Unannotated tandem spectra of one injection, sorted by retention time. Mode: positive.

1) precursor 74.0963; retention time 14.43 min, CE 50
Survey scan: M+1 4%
74.0964 Th, 100
46.0651 Th, 11

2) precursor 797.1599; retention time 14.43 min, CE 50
797.1607 Th, 100
775.1343 Th, 39
767.4512 Th, 75
705.4747 Th, 29
656.8631 Th, 32
654.3582 Th, 93
646.3970 Th, 39
622.5453 Th, 31
433.5230 Th, 28
423.7647 Th, 27

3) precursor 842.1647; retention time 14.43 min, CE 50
643.9435 Th, 100

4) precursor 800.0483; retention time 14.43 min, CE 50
744.8306 Th, 100
669.9264 Th, 84
404.5444 Th, 89

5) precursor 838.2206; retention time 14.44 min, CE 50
651.5206 Th, 47
618.7173 Th, 50
586.1664 Th, 46
520.1226 Th, 55
328.8039 Th, 44
324.8898 Th, 48
110.0713 Th, 100

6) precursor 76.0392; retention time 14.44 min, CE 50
50.1708 Th, 92
49.5956 Th, 100

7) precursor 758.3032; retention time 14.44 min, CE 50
557.2972 Th, 35
110.0713 Th, 91
86.0963 Th, 62
84.0807 Th, 100

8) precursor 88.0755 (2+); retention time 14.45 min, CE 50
121.6649 Th, 7
90.6916 Th, 8
88.0758 Th, 100
71.0493 Th, 8
70.0651 Th, 59
45.7624 Th, 7
43.0179 Th, 21

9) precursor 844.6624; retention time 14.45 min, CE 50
844.6659 Th, 100
496.7463 Th, 77

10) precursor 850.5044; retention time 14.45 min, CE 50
436.5812 Th, 100

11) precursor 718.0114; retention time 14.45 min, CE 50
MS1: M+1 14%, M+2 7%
481.9612 Th, 25
453.3814 Th, 19
420.0846 Th, 20
287.9581 Th, 26
170.9132 Th, 19
136.0616 Th, 100
105.9457 Th, 18
94.1131 Th, 22
91.9394 Th, 20

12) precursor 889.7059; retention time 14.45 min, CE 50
853.2406 Th, 100

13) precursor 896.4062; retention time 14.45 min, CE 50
3213.2095 Th, 96
2112.9937 Th, 100
1945.6379 Th, 85
1049.8799 Th, 70

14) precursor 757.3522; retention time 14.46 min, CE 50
654.3625 Th, 91
462.0681 Th, 91
440.9095 Th, 100

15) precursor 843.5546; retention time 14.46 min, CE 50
573.9205 Th, 100
434.9672 Th, 83

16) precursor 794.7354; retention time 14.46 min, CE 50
629.1577 Th, 83
264.4883 Th, 84
242.1669 Th, 89
228.4313 Th, 100
137.2184 Th, 85
126.8092 Th, 78
110.1759 Th, 83

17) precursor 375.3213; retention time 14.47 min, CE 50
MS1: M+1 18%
357.4122 Th, 82
317.4583 Th, 90
187.0842 Th, 100
181.3445 Th, 90
63.8377 Th, 77

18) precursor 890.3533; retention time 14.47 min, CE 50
866.5083 Th, 53
829.4638 Th, 44
813.4234 Th, 44
791.4209 Th, 43
768.4455 Th, 75
767.4427 Th, 100
654.3592 Th, 95
553.3119 Th, 61
467.1905 Th, 70
412.2202 Th, 45

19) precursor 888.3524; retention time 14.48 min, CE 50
845.1852 Th, 39
596.2297 Th, 41
120.0811 Th, 57
110.0714 Th, 100

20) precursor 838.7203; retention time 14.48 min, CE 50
771.8315 Th, 50
359.9728 Th, 44
233.9472 Th, 42
110.0714 Th, 100

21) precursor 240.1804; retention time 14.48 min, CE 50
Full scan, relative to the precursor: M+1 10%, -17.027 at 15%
228.4315 Th, 100
209.0920 Th, 64
205.1105 Th, 67
94.4386 Th, 67

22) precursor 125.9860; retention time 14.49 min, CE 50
108.0449 Th, 100
84.9596 Th, 81
60.0297 Th, 50
53.0729 Th, 59

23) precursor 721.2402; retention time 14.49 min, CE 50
585.0732 Th, 73
444.2705 Th, 71
403.9893 Th, 100

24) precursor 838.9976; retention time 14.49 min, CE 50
812.9064 Th, 45
751.4434 Th, 43
470.8587 Th, 60
463.0549 Th, 44
110.0718 Th, 100

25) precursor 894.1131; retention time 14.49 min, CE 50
681.1145 Th, 89
672.5378 Th, 100
510.1866 Th, 97
429.2771 Th, 96

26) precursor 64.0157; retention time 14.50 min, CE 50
60.6145 Th, 86
52.5610 Th, 100
49.7153 Th, 82

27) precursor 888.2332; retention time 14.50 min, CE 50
259.3864 Th, 38
164.7276 Th, 34
148.7207 Th, 36
148.7065 Th, 45
115.4346 Th, 33
110.0713 Th, 100
96.1115 Th, 38

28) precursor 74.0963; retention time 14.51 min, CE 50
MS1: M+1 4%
74.0964 Th, 100
46.0651 Th, 11

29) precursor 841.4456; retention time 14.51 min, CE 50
820.4717 Th, 37
772.9302 Th, 43
772.4286 Th, 39
768.4442 Th, 39
767.4366 Th, 97
655.3632 Th, 37
654.3590 Th, 100
636.8432 Th, 30
553.3129 Th, 52
467.1899 Th, 37

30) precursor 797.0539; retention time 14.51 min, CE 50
791.4249 Th, 23
775.4233 Th, 24
772.4249 Th, 28
768.4316 Th, 30
767.4459 Th, 82
654.3513 Th, 100
636.8524 Th, 24
553.3158 Th, 40
538.2287 Th, 23
467.1908 Th, 33

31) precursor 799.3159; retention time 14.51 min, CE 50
791.4495 Th, 97
572.2444 Th, 82
551.7689 Th, 100
405.1070 Th, 92

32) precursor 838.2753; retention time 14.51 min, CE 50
835.8607 Th, 97
756.1464 Th, 100
586.3870 Th, 88
107.9829 Th, 81
96.0103 Th, 84

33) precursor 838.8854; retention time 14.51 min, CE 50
391.3417 Th, 43
333.5289 Th, 35
328.1244 Th, 36
231.6326 Th, 36
110.0711 Th, 100
97.5070 Th, 35

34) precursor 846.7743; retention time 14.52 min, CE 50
1438.9812 Th, 100
1409.8821 Th, 93

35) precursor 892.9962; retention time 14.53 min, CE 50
634.3406 Th, 100

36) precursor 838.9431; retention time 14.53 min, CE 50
747.9374 Th, 50
579.8799 Th, 39
511.1382 Th, 44
350.6985 Th, 41
205.9813 Th, 43
154.8803 Th, 41
110.0714 Th, 100

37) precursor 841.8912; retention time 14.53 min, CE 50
772.4258 Th, 37
767.4413 Th, 46
760.4072 Th, 44
749.4376 Th, 41
656.3700 Th, 65
654.3562 Th, 100
553.3124 Th, 59
538.2315 Th, 39
528.3178 Th, 35
467.1885 Th, 33

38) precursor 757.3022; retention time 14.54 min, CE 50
708.3372 Th, 68
694.3417 Th, 46
693.3856 Th, 57
691.3723 Th, 53
654.3626 Th, 100
527.7889 Th, 46

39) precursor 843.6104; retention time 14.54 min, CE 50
1801.8241 Th, 61
1105.5869 Th, 71
1054.5927 Th, 69
843.6207 Th, 71
843.1124 Th, 100

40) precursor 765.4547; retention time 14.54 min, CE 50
184.9922 Th, 36
184.1018 Th, 35
129.1014 Th, 37
110.0714 Th, 100
86.0963 Th, 35

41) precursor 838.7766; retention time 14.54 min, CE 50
675.8352 Th, 38
374.8501 Th, 42
266.0240 Th, 38
110.0715 Th, 100

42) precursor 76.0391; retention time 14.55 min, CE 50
52.8855 Th, 100
42.7552 Th, 89

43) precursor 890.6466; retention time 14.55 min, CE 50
866.5099 Th, 36
813.4279 Th, 38
791.4164 Th, 30
768.4358 Th, 57
767.4381 Th, 99
656.3649 Th, 38
655.3613 Th, 38
654.3592 Th, 100
553.3096 Th, 56
524.2490 Th, 38

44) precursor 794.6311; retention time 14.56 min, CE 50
733.1714 Th, 91
122.2339 Th, 70
108.5580 Th, 86
91.5890 Th, 68
84.0807 Th, 100

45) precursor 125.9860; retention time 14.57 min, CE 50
122.4808 Th, 34
108.0447 Th, 100
84.9597 Th, 70
64.6441 Th, 34
49.7591 Th, 33

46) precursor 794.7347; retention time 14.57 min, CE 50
453.1620 Th, 62
434.5570 Th, 61
228.4239 Th, 100
156.5108 Th, 61
102.6480 Th, 52
100.3497 Th, 67
98.0072 Th, 60

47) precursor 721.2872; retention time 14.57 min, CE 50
565.0464 Th, 100

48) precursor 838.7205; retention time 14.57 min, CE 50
376.1113 Th, 32
121.0474 Th, 34
120.0805 Th, 60
111.0932 Th, 39
110.0717 Th, 100
93.8619 Th, 32

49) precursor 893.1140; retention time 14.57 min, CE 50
767.4372 Th, 100

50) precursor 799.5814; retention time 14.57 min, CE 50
690.3603 Th, 100

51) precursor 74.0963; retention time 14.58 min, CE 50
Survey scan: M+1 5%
74.0964 Th, 100
46.0651 Th, 10

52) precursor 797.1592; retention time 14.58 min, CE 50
769.4196 Th, 33
768.4406 Th, 49
767.4423 Th, 88
749.4511 Th, 45
656.3635 Th, 57
654.3602 Th, 100
637.3110 Th, 44
553.3094 Th, 51
467.1880 Th, 41
423.2007 Th, 34

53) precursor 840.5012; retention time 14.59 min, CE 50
828.4207 Th, 57
767.4471 Th, 87
654.3565 Th, 100
543.2722 Th, 47
476.2623 Th, 61

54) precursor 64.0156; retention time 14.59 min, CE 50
60.7642 Th, 100

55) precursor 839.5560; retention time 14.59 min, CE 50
834.4254 Th, 48
618.5369 Th, 39
228.9120 Th, 39
120.0808 Th, 46
110.0714 Th, 100

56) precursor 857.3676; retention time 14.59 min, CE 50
3296.8557 Th, 100
1025.0577 Th, 79
882.7267 Th, 72

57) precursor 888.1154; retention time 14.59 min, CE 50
350.8584 Th, 44
136.6976 Th, 39
129.7954 Th, 42
110.0719 Th, 100
94.3994 Th, 39

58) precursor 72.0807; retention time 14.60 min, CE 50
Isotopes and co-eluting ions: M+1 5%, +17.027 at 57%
72.0807 Th, 100
55.0541 Th, 1

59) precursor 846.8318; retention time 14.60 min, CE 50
768.4956 Th, 100
731.7639 Th, 97
705.4141 Th, 100
511.7605 Th, 94
409.4658 Th, 90

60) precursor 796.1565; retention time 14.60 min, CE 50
776.5776 Th, 90
775.6860 Th, 100
600.8102 Th, 79
557.5317 Th, 85
542.2039 Th, 91
502.9436 Th, 88
454.4799 Th, 78
441.1991 Th, 87
417.0817 Th, 88
408.6538 Th, 71

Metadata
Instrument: Thermo Orbitrap Exploris 240
Run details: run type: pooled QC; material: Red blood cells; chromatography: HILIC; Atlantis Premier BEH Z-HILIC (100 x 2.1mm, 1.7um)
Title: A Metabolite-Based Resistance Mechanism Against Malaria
